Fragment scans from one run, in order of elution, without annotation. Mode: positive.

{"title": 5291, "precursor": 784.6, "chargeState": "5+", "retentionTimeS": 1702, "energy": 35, "mz": [1867.3,1869.1,1916.9,1926.8,1929.2,1941.2,1942.2,1968.0,1974.9,1982.8,1989.5,1993.0,1994.2,1997.7], "intensity": [9.3,9.5,9.5,10.6,18.8,13.7,38.9,26.0,10.0,12.5,19.0,9.2,11.5,100.0]}

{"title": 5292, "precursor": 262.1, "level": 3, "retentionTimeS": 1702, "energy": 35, "mz": [114.0,121.0,146.9,205.7,216.3,220.1,234.0], "intensity": [10.0,10.4,17.7,1.2,7.6,2.4,100.0]}

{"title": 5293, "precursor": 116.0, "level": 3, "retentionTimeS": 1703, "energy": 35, "mz": [69.9], "intensity": [100.0]}

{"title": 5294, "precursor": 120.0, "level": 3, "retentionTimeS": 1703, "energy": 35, "mz": [92.9,102.9,120.2], "intensity": [100.0,17.2,47.7]}

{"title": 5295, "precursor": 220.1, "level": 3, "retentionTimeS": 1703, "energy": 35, "mz": [146.8,174.2,192.0,202.1], "intensity": [21.3,100.0,35.8,10.6]}

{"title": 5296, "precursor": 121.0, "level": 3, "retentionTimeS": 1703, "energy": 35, "mz": [94.0], "intensity": [100.0]}

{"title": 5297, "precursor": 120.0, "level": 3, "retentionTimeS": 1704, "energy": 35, "mz": [103.1], "intensity": [100.0]}

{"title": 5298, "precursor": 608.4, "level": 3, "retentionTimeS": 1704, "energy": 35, "mz": [226.2,258.1,370.2,388.3,389.4,440.4,452.1,510.4,556.4,559.8,599.2], "intensity": [50.3,27.6,20.1,13.9,18.1,100.0,32.4,8.7,55.9,95.1,59.3]}

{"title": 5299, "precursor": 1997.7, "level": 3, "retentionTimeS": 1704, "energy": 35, "mz": [1867.5,1949.4,1955.3,1973.7,1976.8,1984.9,1988.0,1988.8,1990.0,1990.7,1991.6,1994.9,1995.5,1997.8], "intensity": [36.2,42.3,90.2,83.5,14.5,52.4,14.9,49.2,16.3,69.9,20.5,9.4,27.3,100.0]}

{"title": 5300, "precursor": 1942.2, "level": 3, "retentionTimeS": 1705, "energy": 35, "mz": [1760.8,1785.3,1802.0,1856.2,1858.9,1872.5,1895.3,1898.1,1916.1,1928.9,1929.7,1933.4,1934.3,1941.8], "intensity": [7.4,12.5,13.0,13.0,37.3,100.0,23.8,8.9,33.0,8.8,35.5,9.0,63.4,42.9]}

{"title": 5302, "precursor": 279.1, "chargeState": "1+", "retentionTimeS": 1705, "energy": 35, "mz": [115.9,121.1,136.1,147.0,234.1,261.1,262.2], "intensity": [39.7,1.4,24.6,2.5,2.5,1.8,100.0]}

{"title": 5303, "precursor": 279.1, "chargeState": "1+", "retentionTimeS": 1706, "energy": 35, "mz": [116.0,117.1,122.2,136.0,137.1,148.2,197.8,203.2,204.9,205.9,234.2,235.0,262.1,263.1], "intensity": [24.7,14.7,1.5,10.0,15.9,2.9,2.2,2.5,1.4,2.1,3.2,1.2,5.9,100.0]}

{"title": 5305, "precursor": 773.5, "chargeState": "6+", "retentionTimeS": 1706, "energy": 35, "mz": [764.1,823.8,1861.3,1910.9,1928.1,1949.9,1973.3,1976.9,1981.4,1991.0,1991.8,1992.9,1995.2,1997.4], "intensity": [21.2,100.0,19.1,14.4,20.4,24.1,36.0,21.1,27.3,33.0,17.6,42.7,16.1,24.0]}

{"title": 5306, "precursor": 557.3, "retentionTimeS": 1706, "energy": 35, "mz": [279.1,354.4,400.4,417.3,466.5,476.4,499.6,516.8,518.0,519.8,536.8,542.8,544.3,548.1], "intensity": [100.0,9.6,11.7,14.2,17.5,43.7,7.7,23.4,21.1,42.0,16.8,51.3,34.8,42.3]}

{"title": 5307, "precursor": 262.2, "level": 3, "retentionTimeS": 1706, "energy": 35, "mz": [114.0,120.9,141.8,147.0,216.0,220.1,234.0,251.1], "intensity": [11.1,12.0,2.2,18.6,7.9,3.4,100.0,1.6]}

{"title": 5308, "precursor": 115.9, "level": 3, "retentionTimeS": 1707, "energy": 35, "mz": [70.0], "intensity": [100.0]}

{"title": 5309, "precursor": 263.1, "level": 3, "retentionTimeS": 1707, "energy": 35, "mz": [114.0,115.2,121.0,122.2,147.1,148.1,215.7,216.4,217.1,221.2,234.1,235.1], "intensity": [8.0,1.9,7.4,4.9,14.7,37.9,1.3,2.8,25.0,7.8,16.4,100.0]}

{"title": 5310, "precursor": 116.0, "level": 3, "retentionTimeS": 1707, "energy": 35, "mz": [69.8], "intensity": [100.0]}

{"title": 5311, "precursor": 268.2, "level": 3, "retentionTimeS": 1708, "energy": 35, "mz": [120.0,212.1,252.1], "intensity": [1.1,100.0,5.8]}

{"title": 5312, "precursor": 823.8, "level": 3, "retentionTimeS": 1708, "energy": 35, "mz": [299.9,514.3,537.7,608.6,645.5,764.1,767.5,786.1,794.1,798.6], "intensity": [10.6,5.9,86.2,22.2,27.6,42.8,100.0,15.3,16.5,28.9]}

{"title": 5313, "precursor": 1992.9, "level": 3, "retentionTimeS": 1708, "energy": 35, "mz": [1812.4,1823.5,1928.0,1929.0,1931.7,1951.1,1958.9,1961.8,1963.7,1964.4,1980.0,1982.0,1987.5,1993.2], "intensity": [19.9,98.5,65.3,31.0,96.3,57.4,100.0,30.8,20.4,19.0,72.8,19.3,22.0,36.6]}

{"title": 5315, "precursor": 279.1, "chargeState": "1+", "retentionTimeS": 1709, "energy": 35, "mz": [114.9,116.0,117.0,136.0,137.0,147.0,148.1,205.9,229.3,249.1,256.2,262.1,263.1,270.8], "intensity": [1.0,23.1,13.4,14.5,12.6,2.5,1.5,2.0,1.5,1.9,1.7,4.4,100.0,2.4]}

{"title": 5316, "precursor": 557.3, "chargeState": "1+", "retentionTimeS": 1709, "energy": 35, "mz": [279.1,303.1,443.8,450.6,475.8,497.1,501.0,516.8,517.8,538.6,543.3,544.8,547.8,548.9], "intensity": [100.0,4.6,11.9,5.1,9.4,5.2,6.8,5.7,14.6,8.7,7.6,7.0,8.9,8.0]}

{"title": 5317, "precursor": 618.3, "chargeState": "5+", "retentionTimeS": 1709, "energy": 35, "mz": [683.3,711.1,715.9,748.1,1888.3,1906.8,1918.8,1931.6,1943.4,1947.5,1968.6,1989.7,1991.8,1999.7], "intensity": [14.0,16.5,72.2,12.8,26.7,25.8,25.0,8.3,22.0,31.1,63.0,26.1,100.0,9.9]}

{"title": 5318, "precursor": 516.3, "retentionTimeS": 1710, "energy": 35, "mz": [257.3,274.2,342.1,402.3,445.4,465.9,469.7,471.5,474.0,485.8,492.1,496.4,497.0,498.3], "intensity": [15.2,100.0,8.6,11.0,11.0,19.5,9.1,18.1,13.5,9.6,32.0,26.5,11.4,29.8]}

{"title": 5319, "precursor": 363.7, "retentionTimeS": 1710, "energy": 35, "mz": [187.1,215.1,318.1,322.9,344.3,345.2,346.3,347.4,354.7,355.3], "intensity": [52.9,100.0,2.3,5.1,20.7,5.7,9.4,2.2,30.3,1.9]}

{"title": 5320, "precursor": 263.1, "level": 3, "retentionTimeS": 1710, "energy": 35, "mz": [114.9,121.1,122.0,147.0,148.1,216.5,221.3,234.2,235.1], "intensity": [3.1,1.0,2.8,9.5,17.1,3.4,3.6,13.1,100.0]}

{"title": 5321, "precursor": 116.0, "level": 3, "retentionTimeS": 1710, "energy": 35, "mz": [69.9], "intensity": [100.0]}

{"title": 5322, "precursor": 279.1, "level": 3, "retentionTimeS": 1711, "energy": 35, "mz": [114.0,116.0,121.0,136.1,260.8,262.1], "intensity": [1.7,43.4,1.7,26.2,3.4,100.0]}

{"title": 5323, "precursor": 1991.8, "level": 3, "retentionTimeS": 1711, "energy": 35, "mz": [1860.1,1912.3,1919.4,1940.9,1943.4,1951.9,1954.0,1964.9,1968.9,1975.7,1980.8,1987.5,1989.2,1991.9], "intensity": [19.8,23.2,13.1,15.3,16.4,13.7,28.1,14.2,21.0,17.8,100.0,30.0,58.5,15.4]}

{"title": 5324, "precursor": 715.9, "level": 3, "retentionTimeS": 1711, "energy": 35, "mz": [471.9,529.3,587.4,602.1,610.0,619.0,651.3,655.8,661.9,674.6,679.5,699.4,703.0,706.9], "intensity": [35.3,28.9,42.0,36.8,54.2,34.6,53.9,48.4,46.0,51.4,100.0,53.1,30.5,63.1]}

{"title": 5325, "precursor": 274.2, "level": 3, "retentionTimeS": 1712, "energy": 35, "mz": [140.0,142.0,157.1,158.0,175.2,214.2,215.1,239.3,256.6,257.2], "intensity": [3.3,29.6,50.0,11.6,100.0,3.2,3.7,47.0,55.3,91.8]}

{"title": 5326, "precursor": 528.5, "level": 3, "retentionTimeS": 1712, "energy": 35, "mz": [173.7,497.2,509.2,515.9,520.0], "intensity": [3.2,71.3,35.8,16.1,100.0]}

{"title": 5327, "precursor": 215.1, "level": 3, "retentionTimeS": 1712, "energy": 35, "mz": [187.1,196.9], "intensity": [100.0,8.0]}

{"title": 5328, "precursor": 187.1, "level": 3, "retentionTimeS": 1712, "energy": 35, "mz": [72.0,127.0,141.1,141.9,152.3,168.0,169.1,170.3], "intensity": [20.8,23.8,2.9,32.0,5.0,7.7,100.0,4.4]}

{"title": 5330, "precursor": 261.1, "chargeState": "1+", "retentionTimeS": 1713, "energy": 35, "mz": [243.1], "intensity": [100.0]}

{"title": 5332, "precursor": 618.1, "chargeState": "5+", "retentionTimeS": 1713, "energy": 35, "mz": [586.9,651.2,683.6,711.1,715.5,716.2,747.8,1929.2,1942.2,1970.2,1982.1,1988.1,1995.0,1999.4], "intensity": [16.0,16.8,25.2,20.3,68.9,63.9,18.2,11.6,13.7,12.1,13.8,14.7,11.1,100.0]}

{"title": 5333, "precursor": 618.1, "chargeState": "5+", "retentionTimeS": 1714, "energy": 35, "mz": [586.6,683.6,711.4,715.9,743.5,748.1,1854.8,1907.1,1951.2,1961.4,1991.2,1994.1,1997.1,1997.9], "intensity": [9.4,12.5,14.9,100.0,8.9,9.6,12.8,9.6,7.4,20.6,10.6,19.7,11.3,11.2]}

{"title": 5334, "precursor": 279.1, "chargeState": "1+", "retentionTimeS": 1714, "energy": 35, "mz": [117.9,120.3,136.0,137.0,165.0,182.0,215.1,235.1,236.2,252.8,258.2,263.1,264.1,271.8], "intensity": [2.2,1.1,22.4,3.0,5.6,100.0,1.4,15.9,1.8,2.3,1.0,7.2,20.0,3.7]}

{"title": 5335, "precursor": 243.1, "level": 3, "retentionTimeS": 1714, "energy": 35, "mz": [86.0,132.0,197.1,198.0,225.0], "intensity": [1.1,13.6,100.0,1.2,79.4]}

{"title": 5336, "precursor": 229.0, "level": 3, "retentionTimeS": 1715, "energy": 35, "mz": [182.9,187.0,201.1,210.8,212.1], "intensity": [22.1,7.7,27.4,100.0,36.8]}

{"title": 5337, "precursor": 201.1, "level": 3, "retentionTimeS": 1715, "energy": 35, "mz": [86.0,114.8,138.1,141.1,156.0,183.1,184.1], "intensity": [14.5,2.1,8.7,24.7,5.4,100.0,7.6]}

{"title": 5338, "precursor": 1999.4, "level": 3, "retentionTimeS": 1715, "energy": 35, "mz": [1944.2,1947.7,1951.9,1966.5,1974.2,1974.8,1978.6,1979.4,1981.8,1982.9,1983.6,1987.2,1990.6,1999.6], "intensity": [66.6,23.0,27.4,78.5,24.6,32.1,75.4,66.8,100.0,24.7,22.0,21.3,23.6,25.1]}

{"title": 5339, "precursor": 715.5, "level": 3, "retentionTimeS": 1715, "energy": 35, "mz": [586.8,642.6,651.1,655.7,661.4,675.2,679.1,679.7,683.4,699.6,702.4,704.2,706.9,707.6], "intensity": [19.5,18.9,20.0,16.4,60.3,20.6,37.5,47.4,33.9,14.2,30.3,38.2,100.0,29.1]}

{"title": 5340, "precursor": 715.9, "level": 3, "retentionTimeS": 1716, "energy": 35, "mz": [556.3,586.6,587.3,619.3,646.7,651.7,656.0,661.4,674.8,679.5,702.6,704.2,706.8,708.2], "intensity": [5.6,13.5,5.5,14.1,11.1,8.5,15.7,41.9,16.1,11.5,6.0,23.7,100.0,8.0]}

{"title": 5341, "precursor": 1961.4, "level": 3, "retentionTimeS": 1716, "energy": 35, "mz": [1863.1,1879.0,1880.9,1888.3,1898.9,1900.3,1924.3,1925.1,1929.7,1931.0,1932.9,1936.4,1938.9,1939.8], "intensity": [21.2,21.3,100.0,48.0,32.8,29.4,52.7,29.3,87.5,43.3,45.0,38.5,65.1,43.2]}

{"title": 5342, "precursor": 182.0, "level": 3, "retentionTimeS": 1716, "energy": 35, "mz": [135.9,165.0], "intensity": [20.1,100.0]}

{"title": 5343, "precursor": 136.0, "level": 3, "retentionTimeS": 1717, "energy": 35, "mz": [91.1,119.0], "intensity": [56.5,100.0]}

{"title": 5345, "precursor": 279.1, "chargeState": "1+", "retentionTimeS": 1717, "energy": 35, "mz": [116.1,117.9,136.1,182.1,202.9,215.0,218.4,223.1,235.1,252.4,261.1,263.1,264.2,272.1], "intensity": [2.9,2.0,16.2,100.0,1.3,1.2,1.6,1.6,16.4,1.2,1.0,11.2,24.8,2.1]}

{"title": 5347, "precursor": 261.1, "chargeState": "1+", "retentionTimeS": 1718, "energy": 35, "mz": [243.1], "intensity": [100.0]}

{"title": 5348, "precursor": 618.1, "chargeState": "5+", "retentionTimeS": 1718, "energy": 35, "mz": [586.8,651.2,683.5,711.4,715.8,747.8,748.5,1936.3,1963.4,1984.8,1986.6,1996.0,1999.0,1999.8], "intensity": [7.8,7.8,16.6,32.9,100.0,11.7,7.2,8.2,7.5,9.2,21.2,7.1,10.0,64.7]}

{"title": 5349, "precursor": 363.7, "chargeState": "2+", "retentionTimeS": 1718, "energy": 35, "mz": [187.0,215.0,216.0,338.7,344.2,354.8,357.4,383.3,446.0,494.2,507.5,512.3,513.3,621.4], "intensity": [29.1,30.5,1.9,2.2,3.3,16.1,2.0,7.0,1.6,5.2,2.4,100.0,18.8,1.7]}

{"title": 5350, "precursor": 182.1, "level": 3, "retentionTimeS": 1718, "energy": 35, "mz": [135.9,161.8,165.0], "intensity": [21.3,1.3,100.0]}

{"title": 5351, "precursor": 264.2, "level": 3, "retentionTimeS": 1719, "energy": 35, "mz": [114.0,115.9,147.0,149.2,185.3,217.9,236.1,246.4], "intensity": [1.5,2.6,4.9,7.1,1.1,3.8,100.0,3.0]}

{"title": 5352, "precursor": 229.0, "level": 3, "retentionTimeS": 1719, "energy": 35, "mz": [105.4,140.9,168.9,183.0,187.1,201.2,210.9,212.0], "intensity": [1.8,1.3,4.1,26.6,27.2,35.2,100.0,30.4]}

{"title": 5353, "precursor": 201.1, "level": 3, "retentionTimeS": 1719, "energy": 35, "mz": [86.1,138.2,141.0,156.0,165.3,166.1,183.1,184.2], "intensity": [6.0,21.2,15.8,15.0,2.9,1.2,100.0,7.1]}

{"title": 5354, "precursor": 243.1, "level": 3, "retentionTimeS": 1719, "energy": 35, "mz": [86.0,132.0,197.1,225.0], "intensity": [1.8,10.2,100.0,72.1]}

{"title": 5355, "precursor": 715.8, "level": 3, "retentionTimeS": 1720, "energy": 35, "mz": [586.8,599.8,612.8,646.8,651.2,655.8,661.3,661.9,674.7,679.3,683.4,702.5,704.5,706.9], "intensity": [16.9,10.7,12.7,8.1,19.1,23.2,29.7,9.5,5.9,47.7,11.2,21.6,17.9,100.0]}

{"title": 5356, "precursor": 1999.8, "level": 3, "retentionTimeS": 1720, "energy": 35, "mz": [1842.8,1928.9,1944.8,1945.6,1951.8,1968.4,1969.5,1974.6,1981.3,1982.2,1988.5,1994.5,1997.9,1999.6], "intensity": [19.9,34.7,30.1,51.9,22.0,44.5,18.4,32.7,100.0,29.7,20.7,29.4,19.3,91.4]}

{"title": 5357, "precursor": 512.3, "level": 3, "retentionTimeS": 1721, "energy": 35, "mz": [156.0,269.3,383.3,448.5,476.4,477.2,494.3,495.4], "intensity": [1.1,3.0,2.1,1.6,2.2,2.2,100.0,3.0]}

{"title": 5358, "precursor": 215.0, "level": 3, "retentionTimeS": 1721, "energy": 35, "mz": [186.9], "intensity": [100.0]}

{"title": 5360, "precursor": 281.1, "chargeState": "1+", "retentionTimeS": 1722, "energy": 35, "mz": [119.0,136.0,164.8,182.1,235.1,252.9,263.1,264.1], "intensity": [1.2,16.7,1.2,100.0,10.7,1.8,7.8,17.3]}

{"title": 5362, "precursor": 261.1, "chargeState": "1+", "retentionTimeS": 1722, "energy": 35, "mz": [222.4,243.1,252.8], "intensity": [1.2,100.0,1.3]}

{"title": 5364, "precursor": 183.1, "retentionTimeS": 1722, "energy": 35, "mz": [68.9,90.7,128.9,141.8,146.9,164.9], "intensity": [1.0,1.1,10.9,10.2,55.2,100.0]}

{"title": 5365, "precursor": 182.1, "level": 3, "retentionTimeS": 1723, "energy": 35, "mz": [135.9,165.0], "intensity": [21.0,100.0]}

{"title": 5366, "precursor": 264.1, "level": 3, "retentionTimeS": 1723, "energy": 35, "mz": [97.1,98.3,120.3,218.0,236.1,246.1,260.9], "intensity": [12.4,4.4,13.9,34.4,100.0,22.0,2.9]}

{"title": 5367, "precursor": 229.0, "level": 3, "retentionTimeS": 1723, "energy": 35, "mz": [97.9,168.9,183.1,187.0,201.1,210.8,212.1], "intensity": [1.1,2.4,24.2,16.6,25.3,100.0,44.3]}

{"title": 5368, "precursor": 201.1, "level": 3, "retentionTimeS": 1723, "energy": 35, "mz": [85.9,98.2,114.8,138.0,141.0,156.0,183.0,184.2], "intensity": [16.3,1.5,1.5,18.5,19.7,3.6,100.0,22.6]}

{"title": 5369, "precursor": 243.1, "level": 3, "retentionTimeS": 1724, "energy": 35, "mz": [132.0,197.1,225.0,226.1], "intensity": [15.0,100.0,63.5,1.4]}

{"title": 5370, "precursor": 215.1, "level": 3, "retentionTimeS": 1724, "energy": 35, "mz": [84.0,86.0,132.0,169.3,171.0,172.1,187.0,187.7,197.1], "intensity": [1.3,1.2,6.8,10.7,1.1,18.5,100.0,1.1,14.5]}

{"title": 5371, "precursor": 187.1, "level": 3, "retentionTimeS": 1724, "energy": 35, "mz": [74.0,83.8,85.9,86.9,97.8,101.0,125.8,142.0,143.0,152.2,169.0,170.1], "intensity": [13.4,3.4,21.8,7.9,3.4,100.0,6.4,35.6,99.1,4.1,15.5,4.4]}

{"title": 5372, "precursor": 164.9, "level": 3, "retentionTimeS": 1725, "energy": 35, "mz": [111.1,129.0,129.6,146.9,147.5], "intensity": [2.6,25.5,1.4,100.0,3.2]}

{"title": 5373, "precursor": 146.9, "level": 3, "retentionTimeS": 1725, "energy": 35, "mz": [68.7,129.0], "intensity": [100.0,27.3]}

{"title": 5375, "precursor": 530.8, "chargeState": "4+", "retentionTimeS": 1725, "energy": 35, "mz": [431.8,502.1,506.6,712.6,1892.8,1904.1,1932.7,1948.7,1958.8,1963.7,1966.4,1985.7,1987.1,1998.5], "intensity": [4.4,8.5,100.0,3.4,3.5,4.3,3.6,6.8,4.2,3.4,4.0,3.1,15.8,3.7]}

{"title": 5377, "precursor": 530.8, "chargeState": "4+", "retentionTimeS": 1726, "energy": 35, "mz": [432.1,470.4,502.2,506.7,511.3,712.5,1895.7,1938.1,1969.7,1977.3,1978.2,1986.7,1988.8,1993.2], "intensity": [4.2,2.7,7.4,100.0,3.2,2.5,3.4,2.5,6.4,12.4,10.3,7.5,10.8,3.3]}

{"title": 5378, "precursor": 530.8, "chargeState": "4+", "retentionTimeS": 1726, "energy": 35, "mz": [438.1,464.6,470.6,502.2,506.7,511.2,512.3,1950.3,1958.5,1975.5,1980.0,1980.7,1989.4,1997.2], "intensity": [2.7,4.2,3.2,8.4,100.0,2.4,3.1,2.8,3.7,11.9,6.6,3.3,2.9,2.5]}

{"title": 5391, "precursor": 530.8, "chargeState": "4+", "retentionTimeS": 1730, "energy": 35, "mz": [437.8,464.7,470.5,502.1,506.7,512.3,564.9,712.5,1979.0,1985.1,1988.4,1996.5,1998.6,1999.8], "intensity": [2.4,5.7,2.3,5.7,100.0,2.2,3.4,2.6,3.9,2.3,2.5,4.5,3.2,41.5]}

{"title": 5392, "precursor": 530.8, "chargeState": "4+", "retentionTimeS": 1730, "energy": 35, "mz": [432.1,437.8,464.7,502.2,506.6,511.2,565.0,712.4,1950.5,1951.6,1969.4,1972.6,1986.7,1992.1], "intensity": [4.8,2.3,4.6,8.0,100.0,2.5,3.5,3.3,7.2,4.2,2.9,10.3,2.6,6.1]}

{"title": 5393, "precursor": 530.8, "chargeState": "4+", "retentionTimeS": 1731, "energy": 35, "mz": [464.6,501.9,502.5,506.7,1915.2,1936.1,1941.7,1949.3,1967.8,1979.6,1984.0,1993.8,1995.7,1998.4], "intensity": [4.5,4.1,3.6,100.0,13.9,3.2,5.1,4.3,3.2,3.9,4.6,4.5,28.0,3.7]}

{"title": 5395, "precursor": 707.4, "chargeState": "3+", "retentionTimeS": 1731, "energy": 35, "mz": [656.2,669.2,675.2,846.7,1909.2,1938.0,1944.2,1954.1,1966.0,1969.0,1974.8,1981.6,1994.1,1997.8], "intensity": [1.9,5.6,100.0,1.9,3.1,2.2,10.3,3.3,1.4,1.2,1.4,3.7,1.2,1.5]}

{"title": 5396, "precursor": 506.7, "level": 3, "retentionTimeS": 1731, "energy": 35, "mz": [407.3,426.5,431.9,432.5,437.9,472.7,476.5,483.2,492.5,494.1,495.9,497.7,498.4,499.4], "intensity": [13.2,22.7,100.0,55.2,27.8,15.3,29.1,15.8,27.4,13.6,21.3,38.6,15.3,15.6]}

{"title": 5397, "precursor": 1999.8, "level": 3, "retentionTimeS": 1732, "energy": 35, "mz": [1850.4,1902.8,1922.3,1930.1,1951.3,1953.2,1965.0,1967.7,1970.6,1972.2,1975.2,1979.2,1996.1,1999.8], "intensity": [73.5,15.2,97.3,28.4,100.0,24.1,30.2,48.1,59.0,80.7,86.7,19.7,55.1,49.5]}

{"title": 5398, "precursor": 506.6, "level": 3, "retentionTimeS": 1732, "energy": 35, "mz": [352.1,400.3,418.3,426.2,432.0,438.0,470.3,487.7,490.9,492.2,493.0,495.9,498.1,499.5], "intensity": [4.2,4.3,3.7,6.2,100.0,26.5,5.0,6.5,4.5,28.8,4.2,12.6,18.6,12.3]}

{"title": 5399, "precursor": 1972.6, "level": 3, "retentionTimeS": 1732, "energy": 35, "mz": [1666.9,1853.6,1881.2,1887.3,1891.5,1897.7,1905.7,1921.9,1935.2,1944.2,1952.2,1957.4,1959.5,1963.6], "intensity": [10.9,8.9,6.6,7.5,7.6,100.0,7.4,13.2,13.4,6.5,17.8,10.1,12.2,20.6]}

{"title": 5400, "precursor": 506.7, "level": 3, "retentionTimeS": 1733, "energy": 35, "mz": [286.3,418.7,426.4,432.0,433.1,437.8,461.3,470.2,487.8,492.2,495.2,496.2,497.7,498.7], "intensity": [5.9,8.8,10.9,100.0,6.2,27.5,7.2,9.2,6.4,30.6,6.6,19.4,25.0,12.7]}

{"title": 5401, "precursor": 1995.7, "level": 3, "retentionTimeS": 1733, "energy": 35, "mz": [1757.4,1860.6,1873.6,1882.5,1918.8,1938.2,1940.2,1944.1,1958.7,1967.8,1977.2,1986.8,1990.3,1995.8], "intensity": [14.6,17.9,19.4,20.3,22.9,16.5,15.0,23.6,15.5,30.6,100.0,34.4,12.8,19.8]}

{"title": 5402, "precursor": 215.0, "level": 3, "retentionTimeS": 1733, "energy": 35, "mz": [96.8,131.9,154.0,168.7,169.3,172.2,180.0,187.2,197.3], "intensity": [1.4,21.7,4.7,1.8,9.8,15.5,1.6,100.0,1.9]}

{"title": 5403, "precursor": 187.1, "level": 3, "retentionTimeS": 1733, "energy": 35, "mz": [83.8,85.9,97.9,100.9,126.1,142.1,143.0,152.3,169.1,170.2], "intensity": [3.9,12.9,2.4,100.0,10.2,47.4,95.7,3.1,3.9,6.0]}

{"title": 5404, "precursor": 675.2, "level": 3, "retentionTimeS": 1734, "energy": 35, "mz": [519.1,527.5,528.1,627.5,636.2,641.6,647.4,650.0,650.7,656.2,657.2,663.1,663.8,665.1], "intensity": [10.3,30.1,21.1,13.7,8.9,12.6,28.8,16.6,8.2,100.0,13.5,24.1,9.8,15.5]}

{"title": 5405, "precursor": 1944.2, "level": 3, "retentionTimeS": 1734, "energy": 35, "mz": [1753.0,1793.7,1839.2,1869.5,1873.3,1883.0,1907.7,1910.8,1914.9,1921.0,1923.0,1927.4,1935.7,1942.2], "intensity": [15.4,6.5,4.7,5.5,5.1,4.6,4.9,100.0,11.2,7.6,79.9,4.2,4.7,84.7]}

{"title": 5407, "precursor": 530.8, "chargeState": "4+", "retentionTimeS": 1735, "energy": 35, "mz": [464.5,502.4,506.7,511.0,712.5,1869.2,1902.6,1927.8,1945.3,1961.0,1965.8,1982.8,1987.5,1993.5], "intensity": [3.0,7.8,100.0,3.0,3.9,5.9,3.9,3.8,5.8,5.1,4.0,4.3,3.4,4.1]}

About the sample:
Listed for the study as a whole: food metagenome, blank sample
Mass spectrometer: LTQ-FT (Thermo Fisher Scientific)
Sample: food: Pork hum; organism: food metagenome
Dataset: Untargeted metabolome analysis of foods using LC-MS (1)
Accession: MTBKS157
